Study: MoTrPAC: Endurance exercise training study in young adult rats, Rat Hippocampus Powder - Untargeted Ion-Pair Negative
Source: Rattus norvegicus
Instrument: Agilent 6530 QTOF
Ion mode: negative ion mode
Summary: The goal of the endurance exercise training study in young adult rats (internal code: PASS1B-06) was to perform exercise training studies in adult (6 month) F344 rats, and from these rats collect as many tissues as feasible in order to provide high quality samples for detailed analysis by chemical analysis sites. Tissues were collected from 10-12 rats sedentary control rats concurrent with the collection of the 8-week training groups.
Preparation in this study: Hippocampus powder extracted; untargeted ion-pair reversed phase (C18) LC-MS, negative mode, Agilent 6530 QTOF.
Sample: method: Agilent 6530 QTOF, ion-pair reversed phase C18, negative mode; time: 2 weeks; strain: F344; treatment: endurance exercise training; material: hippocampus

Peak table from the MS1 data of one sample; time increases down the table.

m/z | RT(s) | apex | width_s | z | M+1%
627.018 | 293 | 1.0e3 | 14 | 1 | 57
1075.133 | 293 | 9.8e2 | 10 | - | -
645.088 | 294 | 1.6e3 | 14 | - | -
118.925 | 296 | 1.2e3 | 40 | - | -
634.152 | 297 | 1.3e3 | 14 | - | -
117.928 | 302 | 9.4e2 | 4 | - | -
130.944 | 307 | 2.1e3 | 18 | - | -
217.004 | 307 | 1.4e3 | 14 | - | -
933.155 | 310 | 1.2e3 | 9 | - | -
134.895 | 311 | 1.1e3 | 32 | - | -
544.977 | 313 | 2.1e3 | 7 | - | -
543.020 | 313 | 1.1e3 | 17 | - | -
913.096 | 313 | 1.0e3 | 11 | - | -
891.114 | 314 | 2.6e3 | 8 | - | -
544.980 | 315 | 1.6e3 | 16 | - | -
529.925 | 315 | 1.3e3 | 37 | - | -
558.989 | 315 | 1.1e3 | 9 | - | -
557.988 | 316 | 1.1e3 | 8 | - | -
467.035 | 316 | 9.6e2 | 16 | - | -
511.955 | 320 | 1.0e3 | 19 | - | -
333.060 | 323 | 1.4e3 | 7 | - | -
1062.014 | 324 | 3.0e3 | 6 | - | -
1155.977 | 324 | 2.8e3 | 5 | - | -
1081.945 | 324 | 2.6e3 | 3 | - | -
201.958 | 324 | 2.5e3 | 5 | - | -
141.017 | 324 | 9.7e2 | 13 | - | -
135.030 | 325 | 1.6e3 | 9 | - | -
241.012 | 328 | 1.3e3 | 8 | - | -
435.958 | 331 | 3.3e3 | 7 | 1 | 14
595.937 | 331 | 1.9e3 | 5 | - | -
449.975 | 331 | 1.0e3 | 7 | - | -
598.944 | 331 | 9.5e2 | 11 | - | -
961.991 | 332 | 1.2e3 | 11 | - | -
547.085 | 334 | 3.4e3 | 4 | - | -
465.065 | 334 | 2.7e3 | 5 | - | -
499.967 | 334 | 2.3e3 | 5 | - | -
569.064 | 334 | 1.5e3 | 4 | - | -
696.970 | 334 | 1.3e3 | 10 | 1 | 61
483.075 | 334 | 1.0e3 | 4 | - | -
728.907 | 334 | 9.4e2 | 8 | - | -
449.071 | 335 | 4.0e3 | 5 | 1 | 12
469.036 | 335 | 1.2e3 | 8 | - | -
189.004 | 335 | 9.5e2 | 15 | - | -
596.943 | 336 | 2.2e3 | 16 | 1 | 46
500.980 | 336 | 9.4e2 | 6 | - | -
628.884 | 337 | 1.5e3 | 8 | - | -
471.050 | 337 | 9.2e2 | 7 | - | -
808.945 | 338 | 1.1e3 | 5 | - | -
794.959 | 338 | 1.1e3 | 11 | - | -
444.091 | 338 | 1.0e3 | 4 | - | -
828.923 | 338 | 1.0e3 | 14 | - | -
422.927 | 339 | 1.8e3 | 13 | - | -
632.912 | 339 | 1.7e3 | 6 | - | -
830.930 | 339 | 1.4e3 | 5 | - | -
401.954 | 339 | 1.2e3 | 15 | - | -
1040.037 | 340 | 1.1e3 | 25 | - | -
112.988 | 341 | 2.1e3 | 6 | - | -
723.974 | 341 | 1.7e3 | 9 | 1 | 42
351.058 | 341 | 1.1e3 | 6 | - | -
895.980 | 341 | 9.9e2 | 9 | - | -
1096.025 | 341 | 9.5e2 | 12 | - | -
115.004 | 342 | 2.1e3 | 8 | - | -
647.138 | 342 | 1.4e3 | 9 | - | -
721.963 | 342 | 1.2e3 | 13 | - | -
738.202 | 343 | 2.7e3 | 7 | 1 | 27
99.009 | 343 | 1.8e3 | 8 | - | -
645.122 | 343 | 1.7e3 | 11 | 1 | 40
174.016 | 343 | 1.4e3 | 10 | - | -
111.009 | 343 | 1.3e3 | 6 | - | -
59.014 | 343 | 1.1e3 | 19 | - | -
1087.325 | 344 | 4.4e3 | 7 | 1 | 66
266.090 | 344 | 2.4e3 | 9 | - | -
1109.308 | 344 | 1.1e3 | 6 | - | -
380.030 | 345 | 4.1e3 | 8 | 1 | 18
690.023 | 345 | 2.2e3 | 7 | 1 | 21
142.999 | 345 | 2.0e3 | 9 | - | -
462.033 | 345 | 1.4e3 | 8 | - | -
538.019 | 345 | 9.5e2 | 9 | - | -
699.038 | 345 | 9.3e2 | 7 | - | -
326.111 | 346 | 2.3e3 | 10 | - | -
607.969 | 346 | 9.8e2 | 9 | - | -
815.040 | 346 | 9.7e2 | 7 | - | -
516.007 | 347 | 2.0e3 | 8 | - | -
471.106 | 347 | 1.2e3 | 7 | - | -
196.029 | 348 | 1.0e3 | 5 | - | -
367.052 | 350 | 1.2e3 | 7 | - | -
385.061 | 351 | 9.6e2 | 9 | - | -
1023.978 | 352 | 3.7e3 | 9 | 1 | 26
147.030 | 353 | 3.4e3 | 6 | 1 | 15
209.030 | 353 | 2.9e3 | 10 | - | -
87.009 | 353 | 2.1e3 | 7 | - | -
639.188 | 354 | 4.1e3 | 4 | 1 | 28
129.020 | 354 | 3.1e3 | 6 | - | -
429.059 | 354 | 3.0e3 | 4 | - | -
522.107 | 354 | 2.3e3 | 5 | - | -
1135.333 | 354 | 2.0e3 | 7 | 1 | 37
738.165 | 354 | 2.0e3 | 4 | - | -
885.134 | 354 | 9.7e2 | 4 | - | -
57.036 | 354 | 9.4e2 | 16 | - | -
102.976 | 355 | 2.4e3 | 5 | - | -
576.132 | 355 | 1.7e3 | 5 | - | -
885.237 | 355 | 1.6e3 | 4 | - | -
965.999 | 355 | 1.1e3 | 17 | - | -
820.966 | 357 | 2.0e3 | 5 | - | -
624.011 | 357 | 1.8e3 | 3 | 1 | 62
1112.020 | 357 | 1.3e3 | 8 | - | -
759.721 | 357 | 1.1e3 | 4 | - | -
564.780 | 357 | 1.0e3 | 5 | - | -
680.044 | 358 | 4.4e3 | 6 | 1 | 21
722.989 | 358 | 3.2e3 | 6 | 1 | 17
504.053 | 358 | 2.6e3 | 4 | - | -
1017.968 | 358 | 2.3e3 | 4 | - | -
443.813 | 358 | 1.8e3 | 4 | - | -
602.030 | 358 | 1.6e3 | 4 | - | -
737.742 | 358 | 1.5e3 | 5 | - | -
778.024 | 358 | 1.4e3 | 4 | - | -
444.819 | 358 | 1.4e3 | 4 | - | -
216.929 | 358 | 1.2e3 | 9 | - | -
412.883 | 359 | 3.7e3 | 8 | - | -
888.630 | 359 | 2.6e3 | 5 | - | -
684.831 | 359 | 2.3e3 | 4 | - | -
196.951 | 359 | 1.9e3 | 3 | - | -
790.652 | 359 | 1.5e3 | 4 | - | -
414.859 | 359 | 1.4e3 | 5 | - | -
610.812 | 359 | 1.1e3 | 5 | - | -
986.604 | 359 | 1.1e3 | 4 | - | -
510.859 | 360 | 1.9e3 | 7 | - | -
608.836 | 360 | 1.4e3 | 5 | - | -
618.162 | 361 | 3.7e3 | 4 | - | -
716.139 | 361 | 3.4e3 | 4 | - | -
590.094 | 361 | 1.9e3 | 4 | - | -
897.979 | 361 | 1.2e3 | 8 | - | -
388.064 | 361 | 9.7e2 | 7 | - | -
526.825 | 362 | 4.0e3 | 11 | - | -
842.736 | 362 | 3.1e3 | 9 | - | -
314.905 | 362 | 2.5e3 | 7 | - | -
836.098 | 362 | 1.7e3 | 7 | - | -
934.071 | 362 | 1.2e3 | 4 | - | -
808.030 | 362 | 1.1e3 | 4 | - | -
486.039 | 362 | 1.1e3 | 4 | - | -
630.818 | 363 | 4.3e3 | 9 | - | -
428.847 | 363 | 2.2e3 | 7 | - | -
728.795 | 363 | 2.1e3 | 7 | - | -
611.144 | 363 | 1.6e3 | 14 | - | -
958.974 | 363 | 1.2e3 | 25 | - | -
624.801 | 364 | 4.0e3 | 12 | - | -
800.003 | 364 | 2.3e3 | 8 | 1 | 23
956.680 | 365 | 1.2e3 | 9 | - | -
848.754 | 365 | 1.1e3 | 8 | - | -
858.702 | 365 | 1.1e3 | 9 | - | -
646.784 | 366 | 2.6e3 | 8 | - | -
962.695 | 366 | 1.4e3 | 9 | - | -
532.841 | 367 | 3.4e3 | 9 | - | -
124.992 | 367 | 3.3e3 | 5 | - | -
434.864 | 367 | 1.6e3 | 10 | - | -
864.718 | 368 | 2.4e3 | 9 | - | -
135.895 | 368 | 1.7e3 | 15 | - | -
652.800 | 368 | 1.3e3 | 9 | - | -
750.778 | 369 | 2.1e3 | 9 | - | -
766.744 | 369 | 1.1e3 | 7 | - | -
906.813 | 371 | 1.7e3 | 5 | - | -
378.981 | 371 | 1.1e3 | 14 | - | -
136.892 | 372 | 3.9e3 | 17 | - | -
476.958 | 372 | 2.3e3 | 6 | - | -
808.835 | 372 | 1.7e3 | 5 | - | -
574.936 | 372 | 1.7e3 | 7 | - | -
688.878 | 372 | 1.5e3 | 5 | - | -
792.872 | 372 | 1.0e3 | 9 | - | -
928.795 | 372 | 1.0e3 | 5 | - | -
856.945 | 373 | 3.2e3 | 7 | - | -
814.852 | 373 | 2.4e3 | 5 | - | -
694.894 | 373 | 2.1e3 | 7 | - | -
970.888 | 373 | 1.8e3 | 9 | - | -
596.917 | 373 | 1.3e3 | 8 | - | -
954.923 | 373 | 1.1e3 | 6 | - | -
590.902 | 373 | 9.8e2 | 7 | - | -
736.987 | 374 | 3.5e3 | 9 | - | -
758.970 | 374 | 2.9e3 | 14 | - | -
878.928 | 374 | 2.0e3 | 6 | 1 | 34
850.930 | 374 | 1.8e3 | 10 | - | -
1132.938 | 374 | 1.7e3 | 11 | - | -
1138.956 | 374 | 1.6e3 | 8 | 1 | 34
976.907 | 374 | 1.5e3 | 6 | - | -
752.953 | 374 | 1.5e3 | 15 | - | -
1074.883 | 374 | 1.1e3 | 7 | - | -
1068.864 | 374 | 9.8e2 | 12 | - | -
779.082 | 375 | 3.8e3 | 6 | 1 | 22
921.023 | 375 | 3.6e3 | 13 | 1 | 30
541.034 | 375 | 3.6e3 | 13 | - | -
899.039 | 375 | 2.1e3 | 12 | 1 | 44
1034.965 | 375 | 1.5e3 | 14 | - | -
153.868 | 375 | 1.2e3 | 10 | - | -
1175.034 | 375 | 1.2e3 | 11 | - | -
1083.074 | 376 | 2.8e3 | 7 | 1 | 30
1018.999 | 376 | 2.3e3 | 13 | 1 | 46
1181.051 | 376 | 2.0e3 | 11 | 1 | 29
357.000 | 376 | 1.8e3 | 9 | - | -
1012.984 | 376 | 1.7e3 | 12 | - | -
1040.984 | 376 | 1.4e3 | 12 | - | -
1197.019 | 377 | 1.0e3 | 7 | - | -
915.005 | 378 | 1.3e3 | 11 | - | -
817.030 | 378 | 1.1e3 | 9 | - | -
803.068 | 379 | 1.2e3 | 11 | - | -
197.808 | 380 | 1.4e3 | 4 | - | -
195.811 | 380 | 9.8e2 | 5 | - | -
1154.923 | 380 | 9.5e2 | 12 | - | -
477.034 | 380 | 9.3e2 | 10 | - | -
823.046 | 381 | 1.3e3 | 14 | - | -
872.913 | 381 | 1.1e3 | 14 | - | -
654.978 | 381 | 9.8e2 | 12 | - | -
774.936 | 382 | 1.0e3 | 16 | - | -
660.994 | 383 | 1.4e3 | 7 | - | -
196.895 | 383 | 1.0e3 | 16 | - | -
358.948 | 384 | 1.3e3 | 14 | 1 | 37
243.968 | 384 | 1.1e3 | 12 | - | -
489.041 | 391 | 1.1e3 | 11 | - | -
549.061 | 392 | 1.3e3 | 11 | - | -
419.049 | 393 | 2.6e3 | 7 | - | -
406.318 | 395 | 2.2e3 | 9 | - | -
531.064 | 395 | 1.8e3 | 10 | - | -
201.039 | 395 | 1.0e3 | 8 | - | -
483.049 | 396 | 1.4e3 | 8 | - | -
89.025 | 397 | 3.6e3 | 13 | - | -
116.929 | 398 | 1.5e3 | 4 | - | -
735.028 | 399 | 1.0e3 | 4 | - | -
453.018 | 400 | 3.1e3 | 6 | - | -
96.971 | 400 | 1.6e3 | 8 | - | -
550.994 | 400 | 1.5e3 | 9 | - | -
178.885 | 400 | 1.0e3 | 14 | - | -
259.023 | 401 | 3.5e3 | 13 | - | -
1007.007 | 401 | 2.2e3 | 6 | - | -
744.990 | 401 | 1.8e3 | 8 | - | -
647.014 | 401 | 1.8e3 | 11 | - | -
713.047 | 401 | 1.7e3 | 7 | - | -
834.994 | 401 | 1.6e3 | 9 | - | -
907.042 | 401 | 1.5e3 | 6 | - | -
640.997 | 401 | 1.4e3 | 8 | - | -
678.958 | 401 | 1.3e3 | 9 | - | -
685.052 | 401 | 1.3e3 | 5 | - | -
938.984 | 401 | 1.2e3 | 9 | - | -
1104.987 | 401 | 1.2e3 | 9 | - | -
885.062 | 401 | 1.1e3 | 5 | - | -
552.984 | 402 | 3.3e3 | 7 | - | -
917.003 | 402 | 2.3e3 | 9 | - | -
1013.021 | 402 | 2.2e3 | 9 | - | -
1110.996 | 402 | 2.1e3 | 8 | - | -
1132.966 | 402 | 1.5e3 | 7 | - | -
866.937 | 402 | 1.4e3 | 7 | - | -
813.014 | 402 | 1.2e3 | 7 | - | -
1028.987 | 402 | 1.2e3 | 7 | - | -
641.007 | 402 | 1.1e3 | 12 | - | -
1079.058 | 402 | 1.1e3 | 8 | - | -
797.045 | 403 | 4.4e3 | 6 | 1 | 30
897.007 | 403 | 3.6e3 | 5 | - | -
819.027 | 403 | 3.4e3 | 8 | 1 | 30
724.995 | 403 | 3.4e3 | 6 | - | -
78.960 | 403 | 2.9e3 | 11 | - | -
1185.036 | 403 | 2.4e3 | 6 | 1 | 34
1179.019 | 403 | 2.2e3 | 6 | - | -
1188.980 | 403 | 2.1e3 | 6 | - | -
822.969 | 403 | 1.6e3 | 6 | - | -
985.022 | 403 | 1.5e3 | 6 | - | -
491.056 | 403 | 1.4e3 | 4 | - | -
1051.947 | 403 | 1.3e3 | 15 | 1 | 71
1142.939 | 403 | 1.3e3 | 8 | - | -
401.024 | 403 | 1.1e3 | 10 | - | -
910.987 | 403 | 9.3e2 | 6 | - | -
472.063 | 404 | 3.7e3 | 6 | 1 | 18
918.991 | 404 | 3.4e3 | 6 | 1 | 28
1016.966 | 404 | 3.4e3 | 6 | - | -
940.974 | 404 | 2.3e3 | 6 | 1 | 39
1136.928 | 404 | 2.3e3 | 8 | - | -
1075.037 | 404 | 2.3e3 | 6 | - | -
844.953 | 404 | 2.0e3 | 8 | - | -
1001.001 | 404 | 2.0e3 | 6 | - | -
440.992 | 404 | 2.0e3 | 6 | - | -
570.954 | 404 | 1.8e3 | 5 | - | -
1195.002 | 404 | 1.6e3 | 8 | 1 | 48
1130.956 | 404 | 1.3e3 | 5 | - | -
964.915 | 404 | 1.3e3 | 8 | - | -
664.994 | 404 | 1.2e3 | 8 | - | -
1069.017 | 404 | 1.1e3 | 6 | - | -
994.986 | 404 | 1.1e3 | 4 | - | -
962.952 | 404 | 1.0e3 | 7 | - | -
461.048 | 404 | 9.8e2 | 12 | - | -
634.992 | 405 | 3.7e3 | 8 | - | -
746.977 | 405 | 2.8e3 | 7 | 1 | 26
752.994 | 405 | 2.6e3 | 8 | - | -
1112.989 | 405 | 2.5e3 | 8 | 1 | 44
1119.000 | 405 | 2.4e3 | 7 | 1 | 28
574.964 | 405 | 1.9e3 | 7 | - | -
946.989 | 405 | 1.8e3 | 8 | - | -
1044.964 | 405 | 1.8e3 | 8 | - | -
650.959 | 405 | 1.7e3 | 8 | - | -
1134.971 | 405 | 1.6e3 | 6 | - | -
580.982 | 405 | 1.5e3 | 9 | - | -
948.949 | 405 | 1.5e3 | 7 | - | -
666.057 | 405 | 1.3e3 | 7 | - | -
942.940 | 405 | 1.2e3 | 5 | - | -
768.959 | 405 | 1.2e3 | 8 | - | -
694.924 | 405 | 1.1e3 | 7 | - | -
380.983 | 405 | 9.7e2 | 8 | - | -
850.969 | 406 | 3.8e3 | 8 | - | -
1038.949 | 406 | 3.0e3 | 7 | - | -
656.973 | 406 | 2.8e3 | 9 | - | -
484.959 | 406 | 2.3e3 | 7 | - | -
672.942 | 406 | 1.4e3 | 7 | - | -
754.951 | 406 | 1.3e3 | 8 | - | -
1120.961 | 406 | 1.3e3 | 7 | - | -
268.983 | 406 | 1.2e3 | 8 | - | -
1060.939 | 406 | 1.1e3 | 8 | - | -
386.984 | 407 | 1.8e3 | 8 | - | -
1017.970 | 407 | 1.3e3 | 9 | - | -
872.952 | 407 | 1.2e3 | 12 | - | -
1076.042 | 408 | 1.5e3 | 3 | - | -
844.099 | 409 | 4.2e3 | 4 | - | -
1017.118 | 409 | 4.1e3 | 3 | - | -
1173.163 | 409 | 3.9e3 | 4 | 1 | 97
1099.127 | 409 | 3.8e3 | 4 | - | -
1023.132 | 409 | 3.7e3 | 3 | 1 | 62
792.044 | 409 | 3.4e3 | 4 | - | -
516.040 | 409 | 3.3e3 | 4 | - | -
770.062 | 409 | 2.8e3 | 4 | 1 | 75
1039.096 | 409 | 2.4e3 | 4 | - | -
588.087 | 409 | 2.4e3 | 6 | - | -
620.029 | 409 | 2.2e3 | 3 | - | -
688.053 | 409 | 1.8e3 | 4 | - | -
448.073 | 409 | 1.7e3 | 4 | - | -
921.098 | 409 | 1.5e3 | 7 | - | -
1158.203 | 410 | 4.2e3 | 4 | - | -
986.190 | 410 | 3.8e3 | 6 | - | -
749.086 | 410 | 3.6e3 | 13 | 1 | 33
406.002 | 410 | 3.5e3 | 13 | - | -
905.132 | 410 | 3.4e3 | 8 | 1 | 53
1170.160 | 410 | 3.3e3 | 11 | 1 | 40
841.093 | 410 | 3.2e3 | 8 | - | -
1130.205 | 410 | 3.0e3 | 8 | 1 | 59
895.171 | 410 | 3.0e3 | 8 | - | -
1084.165 | 410 | 2.2e3 | 4 | - | -
1078.152 | 410 | 2.1e3 | 4 | - | -
851.119 | 410 | 2.1e3 | 4 | - | -
1103.246 | 410 | 1.6e3 | 6 | 2 | 112
534.010 | 410 | 1.6e3 | 4 | - | -
863.074 | 410 | 1.5e3 | 5 | - | -
667.083 | 410 | 1.5e3 | 7 | - | -
679.107 | 410 | 1.4e3 | 14 | - | -
1192.142 | 410 | 1.4e3 | 16 | - | -
988.189 | 410 | 1.4e3 | 12 | - | -
1020.123 | 410 | 1.1e3 | 15 | - | -
1000.142 | 411 | 3.6e3 | 14 | - | -
734.121 | 411 | 3.3e3 | 11 | 1 | 71
1182.270 | 411 | 2.4e3 | 5 | 2 | 108
1189.758 | 411 | 1.8e3 | 8 | 2 | 90
1178.764 | 411 | 1.6e3 | 6 | - | -
1066.227 | 411 | 1.4e3 | 9 | - | -
740.037 | 411 | 1.4e3 | 10 | - | -
691.062 | 411 | 1.4e3 | 14 | - | -
1148.180 | 411 | 1.4e3 | 5 | - | -
1192.762 | 411 | 1.3e3 | 7 | - | -
785.173 | 411 | 1.2e3 | 8 | - | -
735.053 | 411 | 1.1e3 | 7 | - | -
1115.736 | 411 | 1.1e3 | 4 | - | -
160.007 | 411 | 1.1e3 | 9 | - | -
738.040 | 411 | 9.8e2 | 4 | - | -
1114.238 | 412 | 3.7e3 | 8 | 1 | 72
1170.780 | 412 | 3.6e3 | 7 | 2 | 123
1122.771 | 412 | 3.2e3 | 6 | 2 | 95
1040.202 | 412 | 2.9e3 | 9 | 1 | 51
143.047 | 412 | 2.7e3 | 7 | - | -
1037.199 | 412 | 2.5e3 | 10 | 1 | 60
1092.252 | 412 | 2.0e3 | 7 | 1 | 109
128.036 | 412 | 1.7e3 | 11 | - | -
741.040 | 412 | 1.6e3 | 10 | - | -
254.079 | 412 | 1.6e3 | 10 | - | -
666.075 | 412 | 1.5e3 | 13 | - | -
1095.758 | 412 | 1.4e3 | 6 | - | -
1145.254 | 412 | 1.1e3 | 7 | - | -
737.043 | 412 | 1.1e3 | 4 | - | -
498.103 | 413 | 3.6e3 | 6 | - | -
1073.786 | 413 | 3.4e3 | 5 | 2 | 108
1084.776 | 413 | 3.3e3 | 6 | 2 | 96
920.244 | 413 | 2.2e3 | 6 | - | -
1133.761 | 413 | 2.1e3 | 7 | 2 | 116
1144.754 | 413 | 1.8e3 | 9 | - | -
739.040 | 413 | 1.4e3 | 8 | - | -
1018.226 | 413 | 1.3e3 | 8 | - | -
166.019 | 414 | 4.2e3 | 8 | - | -
191.020 | 414 | 3.2e3 | 6 | - | -
999.144 | 414 | 2.7e3 | 15 | - | -
329.062 | 414 | 2.7e3 | 13 | - | -
288.066 | 414 | 2.4e3 | 7 | - | -
129.020 | 414 | 2.2e3 | 3 | - | -
1151.764 | 414 | 1.7e3 | 6 | - | -
1191.231 | 414 | 1.2e3 | 5 | - | -
476.075 | 415 | 3.3e3 | 13 | 1 | 28
1140.770 | 415 | 2.0e3 | 6 | 2 | 87
1054.216 | 415 | 2.0e3 | 5 | 1 | 73
1132.120 | 415 | 1.7e3 | 8 | - | -
300.049 | 415 | 1.7e3 | 13 | - | -
314.064 | 415 | 1.4e3 | 7 | - | -
